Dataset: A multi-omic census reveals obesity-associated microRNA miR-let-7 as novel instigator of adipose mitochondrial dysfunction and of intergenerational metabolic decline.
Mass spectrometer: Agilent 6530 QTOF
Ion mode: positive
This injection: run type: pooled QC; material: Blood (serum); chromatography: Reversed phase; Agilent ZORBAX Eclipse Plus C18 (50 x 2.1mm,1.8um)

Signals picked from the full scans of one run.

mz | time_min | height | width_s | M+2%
125.987 | 4.36 | 3.0e3 | 27 | -
358.149 | 4.36 | 2.9e3 | 2 | -
114.066 | 4.36 | 2.4e3 | 4 | -
125.060 | 4.36 | 1.6e3 | 3 | -
216.132 | 4.36 | 1.5e3 | 2 | -
231.109 | 4.36 | 1.1e3 | 2 | -
355.143 | 4.36 | 1.1e3 | 3 | -
237.132 | 4.36 | 7.8e2 | 2 | -
377.178 | 4.37 | 3.3e3 | 2 | -
401.274 | 4.37 | 1.9e3 | 2 | -
151.038 | 4.37 | 1.0e3 | 6 | -
430.723 | 4.37 | 1.9e3 | 2 | -
225.079 | 4.37 | 1.7e3 | 2 | -
97.969 | 4.37 | 1.4e3 | 8 | -
744.148 | 4.37 | 1.3e3 | 3 | -
59.059 | 4.37 | 1.2e3 | 5 | -
207.066 | 4.37 | 1.2e3 | 2 | -
421.168 | 4.37 | 1.1e3 | 3 | -
154.969 | 4.37 | 9.4e2 | 13 | -
744.393 | 4.37 | 9.4e2 | 2 | -
386.206 | 4.38 | 2.4e3 | 3 | -
391.158 | 4.38 | 2.4e3 | 3 | -
567.114 | 4.38 | 1.5e3 | 2 | -
122.964 | 4.38 | 1.3e3 | 31 | -
581.281 | 4.38 | 1.3e3 | 3 | -
423.749 | 4.38 | 8.1e2 | 2 | -
415.254 | 4.38 | 3.9e3 | 2 | -
284.172 | 4.38 | 2.8e3 | 2 | -
76.040 | 4.38 | 2.5e3 | 2 | -
226.144 | 4.38 | 1.9e3 | 3 | -
278.144 | 4.38 | 1.6e3 | 2 | -
345.990 | 4.38 | 1.3e3 | 2 | -
263.100 | 4.38 | 8.7e2 | 2 | -
136.054 | 4.38 | 8.4e2 | 3 | -
775.039 | 4.38 | 8.2e2 | 2 | -
356.193 | 4.39 | 4.3e3 | 2 | -
385.760 | 4.39 | 2.5e3 | 2 | -
257.100 | 4.39 | 1.6e3 | 2 | -
308.962 | 4.39 | 1.5e3 | 3 | -
257.981 | 4.39 | 1.5e3 | 3 | -
110.016 | 4.39 | 1.4e3 | 3 | -
156.042 | 4.39 | 9.6e2 | 4 | -
256.031 | 4.39 | 7.0e2 | 2 | -
134.061 | 4.39 | 1.9e3 | 3 | -
308.966 | 4.39 | 1.3e3 | 3 | -
178.125 | 4.39 | 9.5e2 | 3 | -
292.991 | 4.39 | 7.1e2 | 2 | -
121.139 | 4.40 | 3.5e3 | 29 | -
114.128 | 4.40 | 3.0e3 | 1 | -
105.037 | 4.40 | 2.0e3 | 3 | -
380.160 | 4.40 | 1.8e3 | 2 | -
303.105 | 4.40 | 1.0e3 | 2 | -
476.266 | 4.40 | 8.7e2 | 2 | -
223.093 | 4.40 | 8.5e2 | 4 | -
315.111 | 4.40 | 8.0e2 | 2 | -
340.259 | 4.40 | 7.4e2 | 2 | -
377.161 | 4.41 | 1.3e3 | 2 | -
178.122 | 4.41 | 1.2e3 | 19 | -
238.109 | 4.41 | 1.1e3 | 7 | -
77.040 | 4.41 | 1.0e3 | 2 | -
419.315 | 4.41 | 7.6e2 | 12 | -
358.184 | 4.41 | 3.8e3 | 2 | -
732.378 | 4.41 | 2.5e3 | 2 | -
737.334 | 4.41 | 1.7e3 | 2 | -
175.034 | 4.41 | 1.5e3 | 3 | -
715.348 | 4.41 | 1.4e3 | 2 | -
572.718 | 4.41 | 8.7e2 | 1 | -
944.001 | 4.41 | 7.8e2 | 3 | -
205.099 | 4.41 | 7.5e2 | 2 | -
821.880 | 4.41 | 7.0e2 | 3 | -
535.608 | 4.42 | 3.8e3 | 2 | -
127.112 | 4.42 | 3.6e3 | 2 | -
479.688 | 4.42 | 2.4e3 | 2 | -
813.892 | 4.42 | 1.8e3 | 2 | -
97.969 | 4.42 | 1.2e3 | 12 | -
626.301 | 4.42 | 9.1e2 | 4 | -
338.174 | 4.42 | 8.8e2 | 2 | -
429.230 | 4.42 | 3.2e3 | 2 | -
512.581 | 4.42 | 1.1e3 | 3 | -
280.152 | 4.42 | 8.5e2 | 1 | -
267.179 | 4.43 | 3.3e3 | 3 | -
467.190 | 4.43 | 2.6e3 | 2 | -
284.204 | 4.43 | 1.9e3 | 2 | -
253.121 | 4.43 | 1.9e3 | 2 | -
267.046 | 4.43 | 1.2e3 | 2 | -
277.102 | 4.43 | 1.0e3 | 2 | -
512.908 | 4.43 | 8.7e2 | 2 | -
955.414 | 4.43 | 8.4e2 | 2 | -
226.016 | 4.43 | 8.3e2 | 3 | -
319.173 | 4.43 | 3.6e3 | 3 | -
167.032 | 4.43 | 3.5e3 | 2 | -
59.055 | 4.43 | 1.6e3 | 4 | -
297.189 | 4.43 | 1.6e3 | 2 | -
213.110 | 4.43 | 1.1e3 | 5 | -
175.131 | 4.43 | 9.5e2 | 3 | -
388.249 | 4.43 | 9.2e2 | 3 | -
723.362 | 4.43 | 9.0e2 | 2 | -
97.064 | 4.43 | 7.2e2 | 2 | -
154.971 | 4.43 | 7.2e2 | 3 | -
482.264 | 4.44 | 1.7e3 | 2 | -
261.981 | 4.44 | 1.0e3 | 2 | -
670.387 | 4.44 | 9.4e2 | 2 | -
421.204 | 4.44 | 1.9e3 | 2 | -
459.278 | 4.44 | 1.9e3 | 2 | -
497.231 | 4.44 | 1.6e3 | 1 | -
64.082 | 4.44 | 9.6e2 | 16 | -
391.185 | 4.45 | 4.3e3 | 2 | -
117.091 | 4.45 | 2.8e3 | 5 | -
83.061 | 4.45 | 2.8e3 | 3 | -
380.191 | 4.45 | 1.8e3 | 2 | -
223.989 | 4.45 | 1.0e3 | 22 | -
776.403 | 4.45 | 1.0e3 | 2 | -
143.037 | 4.46 | 3.8e3 | 23 | -
136.050 | 4.46 | 1.3e3 | 7 | -
333.153 | 4.46 | 1.2e3 | 2 | -
171.098 | 4.46 | 1.2e3 | 5 | -
210.171 | 4.46 | 4.0e3 | 5 | -
328.198 | 4.46 | 2.3e3 | 3 | -
430.228 | 4.46 | 2.3e3 | 2 | -
435.184 | 4.46 | 1.8e3 | 2 | -
519.117 | 4.46 | 1.1e3 | 2 | -
516.305 | 4.46 | 7.7e2 | 2 | -
332.208 | 4.46 | 7.5e2 | 4 | -
497.139 | 4.47 | 2.9e3 | 2 | -
102.128 | 4.47 | 1.1e3 | 27 | -
217.123 | 4.47 | 1.0e3 | 2 | -
90.007 | 4.47 | 9.5e2 | 4 | -
447.257 | 4.47 | 7.4e2 | 2 | -
298.130 | 4.47 | 2.7e3 | 2 | -
275.106 | 4.47 | 2.1e3 | 3 | -
158.962 | 4.47 | 1.7e3 | 14 | -
115.077 | 4.47 | 1.6e3 | 4 | -
116.071 | 4.47 | 1.1e3 | 4 | -
149.116 | 4.47 | 8.2e2 | 6 | -
400.218 | 4.48 | 4.3e3 | 2 | -
405.173 | 4.48 | 4.0e3 | 2 | -
130.009 | 4.48 | 2.0e3 | 28 | -
188.074 | 4.48 | 7.6e2 | 2 | -
910.472 | 4.48 | 7.1e2 | 4 | -
421.176 | 4.48 | 7.1e2 | 3 | -
883.283 | 4.49 | 4.2e3 | 2 | -
245.136 | 4.49 | 3.6e3 | 2 | -
757.532 | 4.49 | 3.0e3 | 3 | -
240.179 | 4.49 | 2.8e3 | 2 | -
757.385 | 4.49 | 2.7e3 | 4 | -
757.240 | 4.49 | 2.6e3 | 2 | -
757.668 | 4.49 | 1.9e3 | 2 | -
757.100 | 4.49 | 1.6e3 | 3 | -
517.225 | 4.49 | 1.4e3 | 2 | -
511.218 | 4.49 | 1.3e3 | 2 | -
473.258 | 4.49 | 1.2e3 | 3 | -
410.719 | 4.49 | 4.1e3 | 2 | -
413.197 | 4.49 | 3.0e3 | 2 | -
424.188 | 4.49 | 1.2e3 | 1 | -
77.039 | 4.49 | 1.1e3 | 2 | -
209.080 | 4.49 | 8.6e2 | 2 | -
204.126 | 4.49 | 8.3e2 | 4 | -
599.342 | 4.50 | 1.2e3 | 2 | -
258.168 | 4.50 | 1.0e3 | 1 | -
541.263 | 4.50 | 8.0e2 | 2 | -
224.145 | 4.50 | 7.8e2 | 2 | -
159.004 | 4.50 | 7.4e2 | 2 | -
202.048 | 4.50 | 7.2e2 | 2 | -
883.124 | 4.50 | 1.9e3 | 3 | -
1044.429 | 4.50 | 1.3e3 | 2 | -
199.095 | 4.50 | 7.3e2 | 7 | -
460.274 | 4.51 | 3.6e3 | 2 | -
59.059 | 4.51 | 1.2e3 | 2 | -
98.984 | 4.51 | 9.0e2 | 16 | -
476.806 | 4.51 | 8.9e2 | 2 | -
110.015 | 4.52 | 1.1e3 | 5 | -
273.133 | 4.52 | 1.1e3 | 1 | -
140.068 | 4.52 | 2.6e3 | 12 | -
145.044 | 4.52 | 1.1e3 | 3 | -
328.227 | 4.52 | 9.8e2 | 2 | -
514.231 | 4.52 | 9.8e2 | 2 | -
68.995 | 4.52 | 9.0e2 | 4 | -
931.972 | 4.52 | 8.7e2 | 3 | -
504.263 | 4.52 | 8.5e2 | 2 | -
584.772 | 4.52 | 7.9e2 | 2 | -
358.242 | 4.53 | 3.5e3 | 2 | -
90.507 | 4.53 | 1.0e3 | 8 | -
171.101 | 4.53 | 8.6e2 | 3 | -
509.222 | 4.53 | 7.2e2 | 2 | -
432.733 | 4.53 | 2.6e3 | 2 | -
435.210 | 4.53 | 1.8e3 | 2 | -
474.253 | 4.53 | 1.5e3 | 2 | -
283.123 | 4.53 | 1.2e3 | 1 | -
100.155 | 4.53 | 9.1e2 | 5 | -
282.104 | 4.54 | 1.2e3 | 2 | -
412.211 | 4.54 | 1.2e3 | 2 | -
195.995 | 4.54 | 1.1e3 | 9 | -
172.958 | 4.54 | 8.8e2 | 7 | -
212.118 | 4.54 | 8.3e2 | 4 | -
775.382 | 4.54 | 2.1e3 | 2 | -
232.096 | 4.54 | 1.3e3 | 2 | -
346.190 | 4.54 | 1.2e3 | 2 | -
444.244 | 4.55 | 3.5e3 | 2 | -
976.991 | 4.55 | 3.1e3 | 3 | -
584.274 | 4.55 | 2.7e3 | 1 | -
449.199 | 4.55 | 1.8e3 | 2 | -
136.047 | 4.55 | 1.4e3 | 2 | -
982.493 | 4.55 | 1.4e3 | 2 | -
434.191 | 4.55 | 1.2e3 | 3 | -
470.797 | 4.55 | 9.2e2 | 2 | -
569.314 | 4.55 | 3.6e3 | 2 | -
977.993 | 4.55 | 3.6e3 | 2 | -
982.737 | 4.55 | 2.4e3 | 3 | -
990.725 | 4.55 | 1.1e3 | 3 | -
547.332 | 4.55 | 8.6e2 | 2 | -
90.007 | 4.55 | 7.5e2 | 6 | -
216.137 | 4.56 | 2.7e3 | 2 | -
304.080 | 4.56 | 1.6e3 | 2 | -
134.027 | 4.56 | 9.3e2 | 2 | -
224.040 | 4.57 | 3.7e3 | 2 | -
781.388 | 4.57 | 1.9e3 | 2 | -
454.742 | 4.57 | 1.1e3 | 2 | -
988.232 | 4.57 | 9.5e2 | 2 | -
646.743 | 4.57 | 8.2e2 | 3 | -
453.341 | 4.57 | 8.1e2 | 1 | -
937.830 | 4.57 | 7.7e2 | 2 | -
792.390 | 4.57 | 7.1e2 | 2 | -
754.192 | 4.57 | 3.4e3 | 2 | -
904.828 | 4.57 | 3.3e3 | 3 | -
647.022 | 4.57 | 1.8e3 | 2 | -
646.880 | 4.57 | 1.7e3 | 2 | -
504.300 | 4.57 | 1.6e3 | 2 | -
647.162 | 4.57 | 1.3e3 | 2 | -
905.824 | 4.58 | 4.2e3 | 3 | -
372.223 | 4.58 | 1.3e3 | 3 | -
457.224 | 4.58 | 8.8e2 | 2 | -
374.230 | 4.58 | 7.9e2 | 5 | -
916.017 | 4.58 | 7.0e2 | 2 | -
231.121 | 4.58 | 1.3e3 | 2 | -
830.428 | 4.59 | 2.4e3 | 2 | -
101.078 | 4.59 | 1.6e3 | 17 | -
175.034 | 4.59 | 1.1e3 | 3 | -
347.183 | 4.59 | 9.1e2 | 2 | -
183.099 | 4.59 | 9.0e2 | 2 | -
298.160 | 4.59 | 8.8e2 | 5 | -
578.337 | 4.59 | 3.5e3 | 2 | -
346.186 | 4.59 | 2.5e3 | 2 | -
419.314 | 4.59 | 7.9e2 | 5 | -
289.162 | 4.60 | 2.3e3 | 2 | -
583.294 | 4.60 | 2.0e3 | 2 | -
146.981 | 4.60 | 1.3e3 | 24 | -
267.044 | 4.60 | 9.9e2 | 2 | -
402.268 | 4.60 | 9.5e2 | 2 | -
179.994 | 4.60 | 9.3e2 | 6 | -
284.207 | 4.60 | 4.0e3 | 2 | -
613.339 | 4.60 | 2.3e3 | 2 | -
267.179 | 4.60 | 1.5e3 | 2 | -
383.111 | 4.60 | 1.2e3 | 3 | -
116.072 | 4.61 | 3.4e3 | 4 | -
316.988 | 4.61 | 3.1e3 | 3 | -
301.022 | 4.61 | 2.9e3 | 3 | -
204.124 | 4.61 | 2.7e3 | 3 | -
547.110 | 4.61 | 2.5e3 | 2 | -
307.033 | 4.61 | 1.7e3 | 3 | -
179.511 | 4.61 | 1.5e3 | 2 | -
183.101 | 4.61 | 1.3e3 | 4 | -
77.039 | 4.61 | 1.2e3 | 4 | -
305.036 | 4.61 | 1.1e3 | 3 | -
563.076 | 4.61 | 1.0e3 | 2 | -
957.846 | 4.61 | 9.7e2 | 2 | -
167.106 | 4.61 | 8.0e2 | 2 | -
489.269 | 4.61 | 7.1e2 | 2 | -
225.111 | 4.62 | 4.1e3 | 2 | -
165.091 | 4.62 | 2.4e3 | 3 | -
167.012 | 4.62 | 1.6e3 | 14 | -
579.048 | 4.62 | 1.4e3 | 2 | -
308.149 | 4.62 | 1.2e3 | 1 | -
171.524 | 4.62 | 1.1e3 | 2 | -
345.153 | 4.62 | 9.6e2 | 2 | -
664.341 | 4.62 | 8.7e2 | 2 | -
68.994 | 4.62 | 8.3e2 | 12 | -
714.344 | 4.62 | 1.6e3 | 2 | -
692.364 | 4.62 | 1.6e3 | 1 | -
733.894 | 4.62 | 1.4e3 | 3 | -
194.137 | 4.62 | 9.3e2 | 7 | -
333.030 | 4.62 | 7.6e2 | 3 | -
302.171 | 4.62 | 7.2e2 | 2 | -
326.159 | 4.63 | 2.9e3 | 2 | -
174.112 | 4.63 | 2.0e3 | 1 | -
156.100 | 4.63 | 8.5e2 | 2 | -
172.097 | 4.63 | 2.7e3 | 2 | -
110.012 | 4.63 | 7.7e2 | 2 | -
905.421 | 4.64 | 7.2e2 | 4 | -
283.148 | 4.64 | 7.2e2 | 3 | -
316.213 | 4.64 | 1.9e3 | 3 | -
622.364 | 4.64 | 1.9e3 | 2 | -
123.117 | 4.64 | 1.0e3 | 4 | -
627.321 | 4.64 | 8.7e2 | 2 | -
337.700 | 4.64 | 7.3e2 | 2 | -
295.120 | 4.65 | 1.7e3 | 2 | -
136.050 | 4.65 | 1.4e3 | 2 | -
453.344 | 4.65 | 1.2e3 | 2 | -
158.961 | 4.65 | 1.2e3 | 11 | -
657.365 | 4.65 | 1.0e3 | 2 | -
943.990 | 4.65 | 9.5e2 | 27 | -
475.325 | 4.65 | 1.1e3 | 2 | -
178.122 | 4.65 | 8.9e2 | 8 | -
734.379 | 4.65 | 7.8e2 | 2 | -
215.125 | 4.65 | 7.1e2 | 4 | -
627.977 | 4.66 | 2.5e3 | 2 | -
952.448 | 4.66 | 1.1e3 | 2 | -
628.307 | 4.66 | 2.9e3 | 3 | -
532.296 | 4.66 | 1.4e3 | 2 | -
924.024 | 4.66 | 8.7e2 | 3 | -
346.224 | 4.66 | 7.3e2 | 3 | -
304.210 | 4.67 | 3.6e3 | 2 | -
303.178 | 4.67 | 1.6e3 | 5 | -
632.338 | 4.67 | 1.6e3 | 2 | -
449.180 | 4.67 | 1.6e3 | 3 | -
116.976 | 4.67 | 1.3e3 | 6 | -
97.969 | 4.67 | 1.1e3 | 10 | -
109.076 | 4.67 | 8.3e2 | 4 | -
137.132 | 4.68 | 4.1e3 | 3 | -
81.070 | 4.68 | 2.1e3 | 4 | -
207.060 | 4.68 | 1.4e3 | 6 | -
195.996 | 4.68 | 8.7e2 | 10 | -
172.955 | 4.68 | 8.5e2 | 9 | -
255.119 | 4.68 | 7.2e2 | 3 | -
76.040 | 4.68 | 3.5e3 | 2 | -
1045.541 | 4.68 | 2.9e3 | 2 | 18
61.040 | 4.68 | 7.5e2 | 11 | -
64.082 | 4.68 | 7.2e2 | 10 | -
137.034 | 4.68 | 7.0e2 | 2 | -
229.042 | 4.69 | 3.4e3 | 8 | -
696.433 | 4.69 | 2.6e3 | 2 | -
666.388 | 4.69 | 1.6e3 | 2 | -
523.272 | 4.69 | 1.1e3 | 2 | -
348.724 | 4.69 | 7.4e2 | 1 | -
251.105 | 4.69 | 3.2e3 | 2 | -
169.086 | 4.69 | 2.2e3 | 2 | -
357.233 | 4.69 | 1.1e3 | 2 | -
136.050 | 4.69 | 9.3e2 | 6 | -
245.019 | 4.69 | 7.5e2 | 4 | -
145.042 | 4.70 | 8.5e2 | 7 | -
352.166 | 4.70 | 3.1e3 | 2 | -
132.102 | 4.70 | 2.9e3 | 2 | -
128.107 | 4.70 | 2.3e3 | 2 | -
156.102 | 4.70 | 2.2e3 | 2 | -
209.079 | 4.70 | 1.3e3 | 2 | -
827.400 | 4.70 | 1.3e3 | 2 | -
86.097 | 4.70 | 9.0e2 | 3 | -
190.035 | 4.70 | 8.3e2 | 3 | -
353.163 | 4.70 | 7.5e2 | 4 | -
281.194 | 4.70 | 7.4e2 | 1 | -
146.981 | 4.71 | 1.0e3 | 2 | -
947.567 | 4.71 | 3.1e3 | 2 | 16
109.101 | 4.71 | 1.6e3 | 6 | -
849.384 | 4.71 | 1.0e3 | 2 | -
151.035 | 4.71 | 7.4e2 | 5 | -
800.850 | 4.72 | 2.9e3 | 2 | -
740.463 | 4.72 | 1.4e3 | 2 | -
330.209 | 4.72 | 9.3e2 | 3 | -
811.849 | 4.72 | 9.1e2 | 2 | -
216.125 | 4.72 | 8.5e2 | 2 | -
328.118 | 4.73 | 2.0e3 | 2 | -
417.130 | 4.73 | 1.4e3 | 2 | -
116.069 | 4.73 | 1.1e3 | 6 | -
381.725 | 4.73 | 7.3e2 | 2 | -
324.994 | 4.73 | 1.5e3 | 3 | -
379.248 | 4.73 | 1.3e3 | 2 | -
190.031 | 4.73 | 8.4e2 | 9 | -
861.383 | 4.73 | 7.8e2 | 2 | -
114.067 | 4.74 | 2.6e3 | 28 | -
274.179 | 4.74 | 2.4e3 | 2 | -
380.241 | 4.74 | 9.6e2 | 2 | -
90.009 | 4.74 | 7.2e2 | 8 | -
371.132 | 4.74 | 2.9e3 | 2 | -
274.182 | 4.74 | 1.9e3 | 2 | -
347.203 | 4.74 | 8.5e2 | 4 | -
90.507 | 4.74 | 8.4e2 | 2 | -
232.985 | 4.74 | 7.7e2 | 4 | -
157.086 | 4.75 | 3.4e3 | 3 | -
127.112 | 4.75 | 2.2e3 | 4 | -
270.043 | 4.75 | 1.6e3 | 2 | -
204.124 | 4.75 | 1.4e3 | 5 | -
401.261 | 4.75 | 1.3e3 | 2 | -
786.047 | 4.75 | 1.1e3 | 2 | -
790.402 | 4.75 | 9.5e2 | 2 | -
433.122 | 4.75 | 7.9e2 | 3 | -
110.015 | 4.75 | 7.7e2 | 2 | -
182.189 | 4.76 | 2.0e3 | 2 | -
310.165 | 4.76 | 1.2e3 | 4 | -
130.047 | 4.76 | 7.7e2 | 6 | -
373.103 | 4.76 | 3.1e3 | 3 | -
351.122 | 4.76 | 2.0e3 | 1 | -
297.158 | 4.76 | 1.2e3 | 5 | -
88.509 | 4.76 | 7.6e2 | 3 | -
224.130 | 4.76 | 7.0e2 | 7 | -
144.982 | 4.78 | 2.2e3 | 23 | -
110.018 | 4.78 | 9.6e2 | 2 | -
130.161 | 4.78 | 9.0e2 | 6 | -
263.072 | 4.78 | 1.1e3 | 3 | -
59.062 | 4.78 | 1.0e3 | 5 | -
377.057 | 4.79 | 1.5e3 | 3 | -
801.436 | 4.79 | 1.4e3 | 1 | -
